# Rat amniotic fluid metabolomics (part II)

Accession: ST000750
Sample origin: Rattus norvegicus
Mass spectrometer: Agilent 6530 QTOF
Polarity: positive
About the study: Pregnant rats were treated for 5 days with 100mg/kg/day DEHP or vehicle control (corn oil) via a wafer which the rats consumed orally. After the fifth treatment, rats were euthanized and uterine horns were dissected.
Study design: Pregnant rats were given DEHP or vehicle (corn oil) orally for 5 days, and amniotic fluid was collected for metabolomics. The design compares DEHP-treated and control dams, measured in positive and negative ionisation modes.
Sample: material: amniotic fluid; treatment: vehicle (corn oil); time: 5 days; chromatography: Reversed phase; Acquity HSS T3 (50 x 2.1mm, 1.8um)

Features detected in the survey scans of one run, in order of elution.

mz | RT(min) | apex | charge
711.568 | 27.05 | 3.7e3 | -
815.699 | 27.05 | 3.3e3 | 1
128.979 | 27.06 | 2.5e3 | -
427.326 | 27.07 | 5.0e3 | -
950.728 | 27.07 | 4.2e3 | -
694.557 | 27.10 | 4.5e3 | -
100.963 | 27.10 | 2.0e3 | -
146.955 | 27.10 | 2.1e3 | -
712.573 | 27.13 | 2.2e3 | -
170.992 | 27.13 | 2.2e3 | -
951.734 | 27.14 | 2.3e3 | -
697.588 | 27.15 | 2.6e3 | -
178.950 | 27.15 | 2.5e3 | -
214.985 | 27.15 | 2.2e3 | -
143.027 | 27.16 | 3.0e3 | -
158.997 | 27.19 | 2.7e3 | -
426.324 | 27.19 | 2.1e3 | -
305.018 | 27.20 | 2.5e3 | -
393.298 | 27.20 | 2.0e3 | -
133.972 | 27.20 | 2.0e3 | -
425.824 | 27.21 | 2.5e3 | -
157.083 | 27.21 | 2.3e3 | -
304.948 | 27.21 | 2.0e3 | -
147.953 | 27.23 | 3.5e3 | -
696.582 | 27.23 | 2.8e3 | -
270.934 | 27.25 | 2.5e3 | -
128.976 | 27.25 | 2.0e3 | -
318.951 | 27.26 | 2.0e3 | -
975.740 | 27.27 | 2.4e3 | -
651.532 | 27.29 | 2.9e3 | 1
229.941 | 27.29 | 2.9e3 | -
309.209 | 27.30 | 3.1e3 | -
146.956 | 27.30 | 2.3e3 | -
178.953 | 27.30 | 2.0e3 | -
670.560 | 27.30 | 2.6e3 | -
304.994 | 27.31 | 2.2e3 | -
229.943 | 27.32 | 2.5e3 | -
305.017 | 27.35 | 2.5e3 | -
204.889 | 27.35 | 2.0e3 | -
185.111 | 27.37 | 4.8e3 | -
369.352 | 27.37 | 4.5e3 | 1
144.979 | 27.37 | 4.4e3 | -
167.065 | 27.39 | 5.8e3 | -
158.994 | 27.39 | 2.6e3 | -
171.097 | 27.40 | 1.9e3 | -
156.986 | 27.41 | 3.8e3 | -
127.966 | 27.42 | 8.4e3 | -
270.933 | 27.44 | 2.7e3 | -
117.959 | 27.44 | 2.2e3 | -
188.978 | 27.45 | 3.5e3 | -
295.195 | 27.45 | 3.2e3 | -
719.561 | 27.45 | 2.4e3 | 1
323.227 | 27.46 | 2.3e3 | -
100.960 | 27.48 | 1.9e3 | -
182.969 | 27.49 | 3.6e3 | -
170.988 | 27.50 | 2.0e3 | -
182.973 | 27.50 | 3.4e3 | -
343.792 | 27.52 | 3.5e3 | 2
144.064 | 27.52 | 2.6e3 | -
648.629 | 27.53 | 2.8e3 | -
669.551 | 27.56 | 7.5e3 | -
178.950 | 27.56 | 2.3e3 | -
143.029 | 27.58 | 2.8e3 | -
169.082 | 27.58 | 2.3e3 | -
158.996 | 27.60 | 2.6e3 | -
128.980 | 27.60 | 2.2e3 | -
127.956 | 27.61 | 8.6e3 | -
336.223 | 27.62 | 2.9e3 | -
214.984 | 27.62 | 2.4e3 | -
191.022 | 27.62 | 2.3e3 | -
270.935 | 27.62 | 2.2e3 | -
672.583 | 27.63 | 4.0e3 | -
323.223 | 27.65 | 2.1e3 | -
144.065 | 27.65 | 2.6e3 | -
147.955 | 27.66 | 3.3e3 | -
117.957 | 27.67 | 2.6e3 | -
171.098 | 27.67 | 2.2e3 | -
323.228 | 27.69 | 2.2e3 | -
146.959 | 27.69 | 2.2e3 | -
290.931 | 27.69 | 2.1e3 | -
902.735 | 27.71 | 6.8e3 | -
305.017 | 27.71 | 2.4e3 | -
290.935 | 27.72 | 2.0e3 | -
901.726 | 27.74 | 1.0e4 | -
178.953 | 27.74 | 2.0e3 | -
185.990 | 27.75 | 4.0e3 | -
469.302 | 27.76 | 2.4e3 | 2
899.691 | 27.77 | 2.4e3 | -
837.684 | 27.80 | 7.3e3 | 1
469.308 | 27.83 | 2.5e3 | -
128.980 | 27.85 | 2.2e3 | -
670.607 | 27.86 | 7.4e3 | -
899.709 | 27.86 | 2.3e3 | -
669.553 | 27.90 | 4.8e3 | -
144.065 | 27.90 | 2.9e3 | -
128.979 | 27.93 | 2.2e3 | -
157.082 | 27.94 | 2.5e3 | -
305.019 | 27.95 | 2.6e3 | -
147.956 | 27.95 | 3.7e3 | -
323.229 | 27.95 | 2.2e3 | -
117.958 | 27.96 | 2.4e3 | -
127.981 | 27.97 | 6.3e3 | -
229.943 | 27.97 | 2.8e3 | -
336.223 | 27.99 | 3.1e3 | -
214.985 | 28.00 | 2.4e3 | -
696.598 | 28.01 | 2.0e3 | -
270.936 | 28.02 | 2.3e3 | -
146.957 | 28.05 | 2.3e3 | -
185.111 | 28.07 | 4.7e3 | -
127.980 | 28.09 | 6.0e3 | -
739.600 | 28.10 | 2.8e3 | 1
697.590 | 28.10 | 1.9e3 | -
182.972 | 28.12 | 3.5e3 | -
253.147 | 28.14 | 1.9e3 | -
672.608 | 28.15 | 4.3e3 | -
877.726 | 28.15 | 2.1e3 | -
673.622 | 28.16 | 2.0e3 | -
697.586 | 28.17 | 2.2e3 | 1
696.570 | 28.18 | 3.8e3 | -
128.983 | 28.18 | 2.5e3 | -
133.969 | 28.18 | 2.0e3 | -
178.950 | 28.19 | 2.3e3 | -
127.980 | 28.20 | 5.8e3 | -
658.611 | 28.20 | 4.1e3 | 1
323.228 | 28.21 | 2.2e3 | 1
191.021 | 28.21 | 2.1e3 | -
127.956 | 28.22 | 8.2e3 | -
270.936 | 28.22 | 2.1e3 | -
143.029 | 28.23 | 2.9e3 | -
448.856 | 28.23 | 2.0e3 | -
147.956 | 28.25 | 3.3e3 | -
272.946 | 28.25 | 3.1e3 | -
133.969 | 28.26 | 2.0e3 | -
895.720 | 28.27 | 3.4e3 | -
603.533 | 28.28 | 4.1e3 | 1
252.128 | 28.28 | 1.9e3 | -
170.994 | 28.30 | 1.9e3 | -
158.995 | 28.31 | 3.0e3 | -
309.210 | 28.32 | 3.0e3 | -
270.933 | 28.32 | 2.2e3 | -
925.726 | 28.35 | 5.1e3 | 1
875.723 | 28.35 | 2.2e3 | -
693.559 | 28.36 | 1.0e4 | -
272.949 | 28.36 | 3.1e3 | -
876.722 | 28.36 | 2.0e3 | -
168.016 | 28.36 | 1.9e3 | -
191.024 | 28.37 | 2.1e3 | -
144.976 | 28.38 | 3.7e3 | -
927.739 | 28.39 | 2.7e3 | -
448.357 | 28.39 | 2.6e3 | 1
902.751 | 28.39 | 2.5e3 | -
133.970 | 28.39 | 2.2e3 | -
117.956 | 28.40 | 2.9e3 | -
896.724 | 28.40 | 2.4e3 | -
144.979 | 28.41 | 4.3e3 | -
214.985 | 28.41 | 2.0e3 | -
393.298 | 28.45 | 2.3e3 | -
875.718 | 28.45 | 2.7e3 | -
128.978 | 28.46 | 2.1e3 | -
127.981 | 28.48 | 5.8e3 | -
147.953 | 28.48 | 3.1e3 | -
694.562 | 28.49 | 5.4e3 | -
369.352 | 28.49 | 3.7e3 | -
272.946 | 28.50 | 3.1e3 | -
672.580 | 28.50 | 3.0e3 | -
146.955 | 28.54 | 2.4e3 | -
128.982 | 28.54 | 2.4e3 | -
305.018 | 28.55 | 2.4e3 | -
270.935 | 28.55 | 2.1e3 | -
185.113 | 28.61 | 3.9e3 | -
128.984 | 28.61 | 2.1e3 | -
309.207 | 28.63 | 3.7e3 | -
147.957 | 28.65 | 3.2e3 | -
369.354 | 28.67 | 3.5e3 | -
182.973 | 28.67 | 3.4e3 | -
305.020 | 28.67 | 2.4e3 | -
191.022 | 28.68 | 2.2e3 | -
169.082 | 28.69 | 2.3e3 | -
170.990 | 28.70 | 2.0e3 | -
336.225 | 28.73 | 2.4e3 | -
309.211 | 28.77 | 2.7e3 | -
818.616 | 28.78 | 3.1e3 | -
128.982 | 28.80 | 2.1e3 | -
817.613 | 28.80 | 4.7e3 | -
185.111 | 28.80 | 4.3e3 | -
229.943 | 28.80 | 3.4e3 | -
855.735 | 28.81 | 4.6e3 | -
147.952 | 28.81 | 3.0e3 | -
323.230 | 28.81 | 2.1e3 | -
144.979 | 28.82 | 4.0e3 | -
191.023 | 28.84 | 2.2e3 | -
239.154 | 28.84 | 2.0e3 | -
719.575 | 28.88 | 7.0e3 | -
214.985 | 28.88 | 2.3e3 | -
146.958 | 28.88 | 2.1e3 | -
147.957 | 28.89 | 3.1e3 | -
336.223 | 28.89 | 2.7e3 | -
672.590 | 28.89 | 2.6e3 | -
720.579 | 28.91 | 3.9e3 | 1
158.995 | 28.91 | 2.8e3 | -
167.067 | 28.93 | 5.5e3 | -
144.066 | 28.95 | 2.4e3 | -
854.729 | 28.98 | 1.2e4 | -
147.955 | 29.00 | 2.8e3 | -
178.950 | 29.01 | 2.1e3 | -
191.020 | 29.04 | 2.0e3 | -
182.972 | 29.06 | 3.4e3 | -
214.982 | 29.06 | 2.0e3 | -
323.228 | 29.07 | 2.3e3 | -
205.987 | 29.08 | 2.0e3 | -
97.973 | 29.10 | 2.2e3 | -
448.359 | 29.10 | 1.9e3 | -
185.110 | 29.11 | 4.6e3 | -
178.949 | 29.11 | 2.2e3 | -
147.956 | 29.14 | 2.8e3 | -
158.996 | 29.18 | 3.1e3 | -
128.982 | 29.20 | 2.4e3 | -
305.018 | 29.20 | 2.4e3 | -
650.646 | 29.22 | 2.8e3 | 1
147.953 | 29.23 | 3.4e3 | -
128.982 | 29.25 | 2.6e3 | -
344.802 | 29.26 | 2.9e3 | -
146.957 | 29.26 | 2.3e3 | -
270.935 | 29.27 | 1.9e3 | -
952.745 | 29.31 | 2.0e3 | -
305.004 | 29.32 | 2.5e3 | -
144.066 | 29.36 | 2.4e3 | -
146.955 | 29.36 | 2.1e3 | -
185.110 | 29.39 | 4.0e3 | -
147.957 | 29.39 | 2.6e3 | -
323.227 | 29.40 | 2.5e3 | -
182.974 | 29.41 | 2.9e3 | -
182.972 | 29.48 | 3.3e3 | -
133.971 | 29.48 | 2.0e3 | -
147.957 | 29.52 | 2.8e3 | -
305.006 | 29.54 | 2.3e3 | -
112.008 | 29.54 | 2.0e3 | -
170.994 | 29.59 | 2.0e3 | -
178.951 | 29.60 | 2.0e3 | -
239.150 | 29.60 | 1.9e3 | -
337.236 | 29.64 | 1.9e3 | -
309.210 | 29.66 | 3.1e3 | -
295.195 | 29.70 | 3.4e3 | -
147.958 | 29.73 | 2.7e3 | -
157.083 | 29.79 | 2.5e3 | -
239.148 | 29.81 | 2.0e3 | -
117.959 | 29.81 | 2.2e3 | -
169.076 | 29.85 | 2.5e3 | -
647.560 | 29.85 | 2.1e3 | -
393.298 | 29.88 | 2.2e3 | -
214.983 | 29.93 | 2.1e3 | -
